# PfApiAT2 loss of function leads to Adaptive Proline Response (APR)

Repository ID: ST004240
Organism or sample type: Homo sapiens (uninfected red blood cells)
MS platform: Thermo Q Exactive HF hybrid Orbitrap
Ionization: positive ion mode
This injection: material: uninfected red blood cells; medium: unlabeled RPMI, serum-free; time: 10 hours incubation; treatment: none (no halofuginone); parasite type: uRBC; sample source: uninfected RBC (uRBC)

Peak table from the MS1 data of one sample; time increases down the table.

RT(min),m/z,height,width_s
8.34,230.140,2.9e5,9
8.34,118.123,2.7e5,5
8.34,125.084,4.8e5,10
8.34,189.113,3.1e5,7
8.34,203.219,2.6e5,32
8.34,142.004,2.1e5,37
8.36,230.113,3.7e5,3
8.37,252.077,2.1e5,4
8.37,230.096,2.1e6,3
8.37,149.023,3.6e5,37
8.38,137.071,1.9e6,3
8.38,190.107,1.9e6,3
8.38,186.215,3.7e5,3
8.39,100.112,2.3e5,32
8.39,249.184,2.2e5,7
8.40,293.207,6.2e5,3
8.41,243.183,1.5e6,3
8.41,207.207,1.2e6,3
8.41,168.102,4.2e5,5
8.42,114.066,5.9e5,2
8.43,132.071,1.0e6,3
8.43,106.111,2.0e6,5
8.44,105.113,2.1e6,3
8.44,321.238,3.6e5,3
8.44,454.153,2.7e5,2
8.45,159.065,2.2e5,3
8.45,104.112,1.6e6,2
8.45,176.041,1.1e6,4
8.46,192.014,7.9e5,4
8.46,152.022,1.5e6,5
8.46,104.114,7.9e5,5
8.46,307.110,7.0e5,3
8.46,438.179,4.5e5,3
8.46,432.171,4.1e5,3
8.46,547.267,3.8e5,4
8.46,323.083,3.4e5,3
8.46,155.055,3.3e5,3
8.47,416.197,1.3e6,4
8.47,172.030,9.9e5,5
8.47,214.099,4.1e5,16
8.47,240.120,3.8e5,2
8.47,194.154,2.6e5,4
8.47,301.102,5.2e5,3
8.47,186.211,3.1e5,4
8.48,286.131,5.7e5,4
8.48,132.084,6.0e5,2
8.48,116.107,3.6e5,4
8.49,214.059,2.7e5,3
8.50,191.125,2.9e5,2
8.50,141.983,2.2e5,7
8.50,291.166,2.8e5,2
8.50,163.965,2.2e5,15
8.51,198.085,8.2e5,4
8.51,214.079,3.5e5,6
8.51,147.076,2.6e5,6
8.51,100.112,2.5e5,18
8.51,182.115,2.3e5,3
8.51,145.954,3.4e5,19
8.51,144.982,1.5e6,7
8.52,161.130,3.8e5,3
8.52,162.140,2.8e5,3
8.52,187.218,2.7e5,21
8.52,216.093,2.3e5,22
8.52,118.065,9.4e5,35
8.52,146.980,6.8e5,6
8.52,186.213,4.4e5,4
8.53,83.060,3.9e5,6
8.53,75.100,8.4e5,5
8.55,146.165,8.3e5,7
8.55,89.060,2.5e5,28
8.56,219.145,2.2e6,4
8.56,182.079,7.9e5,4
8.56,186.213,4.8e5,6
8.56,186.233,2.2e5,16
8.56,143.959,9.8e5,17
8.56,103.956,2.4e5,8
8.57,83.060,3.5e5,2
8.57,216.063,6.2e5,4
8.57,190.144,3.2e5,5
8.59,144.982,1.4e6,9
8.59,123.081,7.1e5,9
8.59,186.981,6.3e5,16
8.59,197.173,2.4e5,32
8.59,214.100,4.0e5,21
8.60,90.977,6.6e5,1
8.60,226.951,4.1e5,1
8.60,185.115,3.0e5,9
8.60,236.071,2.9e5,5
8.60,164.930,2.7e5,9
8.60,80.948,2.7e5,1
8.60,242.925,2.3e5,1
8.61,292.132,4.2e5,5
8.61,72.081,2.1e5,4
8.61,148.097,3.3e5,5
8.62,184.986,1.5e6,16
8.62,163.123,5.4e5,5
8.62,161.969,5.3e5,17
8.62,140.996,4.8e5,16
8.62,146.980,6.5e5,31
8.62,167.013,2.5e5,14
8.64,214.079,3.5e5,15
8.64,226.012,2.6e5,11
8.64,123.081,7.1e5,2
8.65,139.988,5.5e5,13
8.65,186.213,4.9e5,8
8.65,243.170,3.6e5,3
8.65,181.026,3.4e5,3
8.65,187.218,3.0e5,4
8.65,72.081,2.2e5,3
8.65,132.102,2.1e5,15
8.65,102.128,2.0e6,2
8.66,110.009,1.2e6,2
8.66,123.081,6.8e5,2
8.67,114.092,3.9e5,22
8.67,164.136,2.2e5,27
8.68,104.071,1.5e6,3
8.68,75.100,9.9e5,4
8.69,130.017,1.2e6,2
8.69,112.006,6.5e5,2
8.69,94.045,3.6e5,1
8.70,129.066,9.2e5,2
8.71,192.062,1.2e6,6
8.71,82.537,9.2e5,1
8.71,187.218,2.6e5,3
8.71,440.139,4.6e5,8
8.71,100.024,4.2e5,6
8.72,124.087,2.2e6,2
8.72,82.014,8.1e5,2
8.72,130.017,2.2e6,2
8.72,186.213,5.2e5,5
8.72,147.076,3.6e5,10
8.72,210.196,2.4e5,4
8.73,111.010,2.2e6,2
8.73,223.989,1.1e6,3
8.73,123.041,4.9e5,5
8.73,200.973,2.7e5,3
8.73,154.036,2.5e5,3
8.73,77.038,2.1e5,6
8.73,186.213,6.1e5,9
8.74,129.020,2.2e6,6
8.74,265.015,2.1e6,5
8.74,202.144,1.5e6,5
8.74,82.537,1.2e6,5
8.74,268.960,6.1e5,5
8.74,246.133,3.2e5,4
8.74,85.028,2.3e5,1
8.74,94.045,1.5e6,5
8.74,82.014,9.3e5,3
8.74,83.060,5.1e5,15
8.74,218.983,3.3e5,4
8.74,148.027,2.2e5,5
8.74,270.958,2.2e5,4
8.75,179.991,4.3e5,7
8.75,230.140,2.9e5,18
8.75,130.086,2.1e6,2
8.75,146.030,1.3e6,6
8.75,152.038,1.2e6,6
8.75,267.013,6.1e5,5
8.75,203.007,4.9e5,9
8.75,288.289,3.6e5,15
8.75,291.976,3.5e5,4
8.75,168.113,3.0e5,4
8.75,239.016,2.9e5,7
8.75,102.092,2.4e5,13
8.75,187.218,2.3e5,1
8.75,194.059,2.1e5,5
8.76,91.542,2.2e5,4
8.77,130.086,2.2e6,2
8.78,205.120,9.2e5,3
8.78,166.053,2.7e5,6
8.78,214.143,2.2e5,6
8.79,145.049,2.2e6,2
8.79,186.149,7.1e5,6
8.79,146.092,2.2e5,4
8.80,85.028,1.6e6,2
8.80,124.087,1.6e6,3
8.80,85.027,4.5e5,2
8.80,183.005,4.1e5,5
8.80,216.096,2.8e5,4
8.81,204.457,4.2e5,4
8.81,242.079,1.5e6,4
8.81,167.031,1.1e6,3
8.81,203.793,4.4e5,5
8.81,100.111,2.7e5,3
8.81,126.128,2.7e5,39
8.82,205.120,1.9e6,3
8.82,144.102,5.4e5,4
8.82,429.220,4.7e5,2
8.82,102.090,2.4e5,3
8.82,493.984,2.3e5,3
8.82,407.238,6.2e5,3
8.82,107.070,4.4e5,115
8.82,146.053,2.7e5,4
8.82,77.038,2.3e5,11
8.83,111.011,3.2e5,2
8.83,204.136,1.4e6,5
8.83,217.107,4.1e5,7
8.83,72.081,2.6e5,4
8.83,102.091,2.2e5,3
8.84,214.100,4.3e5,11
8.84,493.650,2.5e5,5
8.85,214.079,3.6e5,9
8.85,146.154,2.1e5,5
8.86,353.219,7.1e5,9
8.86,146.109,5.0e5,3
8.86,181.988,3.8e5,10
8.86,185.115,2.8e5,16
8.87,84.960,1.9e6,2
8.87,146.111,8.8e5,2
8.87,230.113,5.2e5,3
8.89,214.100,3.6e5,8
8.89,146.111,1.8e6,2
8.89,87.044,4.0e5,2
8.90,143.154,2.9e5,19
8.90,168.099,2.4e5,4
8.91,87.044,4.7e5,1
8.91,193.974,2.9e5,6
8.91,102.128,2.2e6,17
8.91,144.982,1.4e6,22
8.91,126.990,4.0e5,13
8.91,208.039,3.5e5,10
8.91,187.218,3.3e5,25
8.91,177.958,3.3e5,10
8.91,159.969,2.7e5,21
8.92,124.087,1.6e6,7
8.92,147.114,1.3e6,4
8.92,214.917,6.0e5,8
8.92,140.961,3.5e5,14
8.92,146.319,3.0e5,4
8.92,121.966,2.4e5,33
8.92,282.905,2.3e5,10
8.93,216.096,2.9e5,34
8.93,99.531,3.0e5,4
8.93,186.233,2.3e5,8
8.94,168.016,2.2e5,11
8.94,141.958,5.7e5,10
8.94,185.023,5.3e5,9
8.94,195.968,3.1e5,11
8.94,216.094,2.4e5,10
8.94,396.261,2.3e5,13
8.94,102.970,2.2e5,7
8.94,77.038,2.1e5,9
8.95,232.928,6.0e5,8
8.95,273.954,3.2e5,9
8.95,100.112,2.3e5,3
8.96,214.100,3.6e5,6
8.96,203.139,2.9e5,3
8.96,162.089,2.6e5,1
8.96,118.065,1.0e6,24
8.97,152.947,6.7e5,13
8.97,255.944,3.4e5,8
8.98,79.018,2.4e5,9
8.98,248.149,1.3e6,6
8.98,122.547,6.9e5,8
8.98,102.034,5.7e5,8
8.98,214.081,4.1e5,10
8.98,114.092,3.9e5,8
8.99,186.213,6.1e5,10
8.99,111.039,5.9e5,4
8.99,129.979,3.7e5,8
8.99,202.066,2.3e5,4
8.99,162.348,5.0e5,5
8.99,323.217,4.2e5,3
9.00,161.879,5.1e5,5
9.00,125.021,4.3e5,3
9.01,163.109,2.2e6,5
9.01,200.068,1.9e6,6
9.01,186.230,5.6e5,41
9.01,102.092,4.2e5,4
9.01,214.100,3.9e5,3
9.01,141.066,2.7e5,5
9.01,301.173,3.1e5,3
9.01,140.995,2.2e5,5
9.01,210.110,2.1e5,5
9.02,124.087,1.4e6,17
9.02,200.128,7.1e5,6
9.02,103.039,4.2e5,5
9.03,88.023,2.3e5,6
9.04,142.086,2.4e5,4
9.04,77.038,2.4e5,2
9.05,186.214,5.4e5,18
9.05,193.974,2.2e5,2
9.05,147.076,2.1e5,2
9.06,214.144,4.3e5,4
9.06,118.083,1.6e6,1
9.06,118.082,1.6e6,1
9.06,216.093,2.5e5,5
9.07,217.089,3.2e5,3
9.07,200.201,2.3e5,3
9.07,220.934,2.6e5,14
9.07,206.140,2.3e5,7
9.07,143.081,2.1e5,3
9.08,197.173,2.6e5,6
9.09,117.941,5.3e5,2
9.09,215.089,3.6e5,7
9.10,72.081,2.3e5,5
9.10,202.144,6.1e5,3
9.10,203.220,3.2e5,7
9.11,214.081,3.0e5,3
9.11,258.144,2.5e5,3
9.12,214.099,4.3e5,13
9.12,279.191,4.3e5,9
9.12,522.999,2.7e5,3
9.12,158.030,2.3e5,3
9.13,158.040,7.6e5,6
9.13,451.389,3.9e5,3
9.13,294.213,1.0e6,4
9.13,202.039,4.5e5,4
9.13,221.186,2.8e5,6
9.14,178.138,4.2e5,7
9.14,319.295,3.3e5,2
9.14,77.038,2.2e5,5
9.14,303.300,1.8e6,5
9.14,121.094,2.9e5,5
9.14,140.961,3.5e5,11
9.15,157.045,5.8e5,7
9.15,364.245,4.8e5,5
9.16,110.009,2.9e5,2
9.16,143.959,2.3e5,5
9.16,123.081,3.4e5,17
9.18,265.177,8.5e5,13
9.18,186.214,4.4e5,3
9.18,197.173,3.0e5,3
9.19,274.103,3.4e5,5
9.19,77.038,2.4e5,3
9.21,186.213,5.5e5,14
9.21,214.079,4.3e5,29
9.21,143.154,2.7e5,145
9.22,132.077,3.5e5,8
9.22,288.289,3.0e5,11
9.22,179.118,2.8e5,5
9.23,146.165,1.3e6,4
9.23,190.107,2.1e5,4
9.23,75.100,8.0e5,2
9.23,224.068,4.0e5,3
9.23,181.988,2.1e5,14
9.24,102.128,1.8e6,3
9.24,208.094,3.1e5,5
9.25,104.107,1.6e6,4
9.26,146.165,1.6e6,2
9.26,375.223,6.8e5,6
9.26,141.958,6.8e5,12
9.26,187.219,2.5e5,5
9.27,102.128,1.8e6,5
9.27,208.039,2.8e5,8
9.28,75.100,8.4e5,3
9.28,138.055,3.4e5,2
9.30,75.100,7.6e5,6
9.30,146.117,6.9e5,5
9.31,215.139,2.5e5,3
9.31,187.218,2.5e5,5
9.31,292.197,2.0e6,3
9.32,213.075,3.3e5,5
9.32,176.116,6.3e5,3
9.32,141.958,5.8e5,4
9.33,276.101,7.1e5,5
9.33,349.230,4.7e5,2
9.33,116.071,5.4e5,3
9.34,197.101,1.0e6,4
9.34,158.092,2.9e5,4
9.34,306.213,2.2e5,2
9.35,84.960,1.2e6,7
9.35,214.079,4.4e5,53
9.35,104.107,1.3e6,12
9.35,124.087,1.0e6,10
9.36,121.966,2.1e5,18
9.37,189.134,2.8e5,4
9.38,297.178,2.5e5,3
9.38,200.128,2.1e6,5
9.38,133.105,5.9e5,4
9.39,84.080,2.9e5,4
9.40,346.244,2.3e5,4
9.40,287.196,1.3e6,3
9.40,118.065,9.2e5,20
9.40,325.152,3.1e5,3
9.41,77.038,2.4e5,7
9.41,116.071,2.2e6,2
9.41,329.316,4.6e5,5
9.41,152.118,4.5e5,7
9.41,167.087,3.2e5,4
9.42,310.181,5.2e5,4
9.42,186.213,4.8e5,4
9.42,70.065,3.4e5,1
9.42,182.058,1.8e6,5
9.42,664.115,2.5e5,7
9.43,552.351,2.5e5,3
9.43,115.087,1.5e6,2
9.43,214.100,4.4e5,58
9.44,216.094,2.2e5,11
9.45,102.128,1.7e6,2
9.45,186.213,4.8e5,5
9.46,177.061,2.1e5,5
9.47,158.117,2.3e6,4
9.47,70.065,8.6e5,5
9.47,84.960,9.0e5,38
9.47,155.079,5.1e5,5
9.48,123.056,2.8e5,18
9.48,119.090,4.8e5,17
9.49,102.128,1.7e6,3
9.49,146.165,1.7e6,7
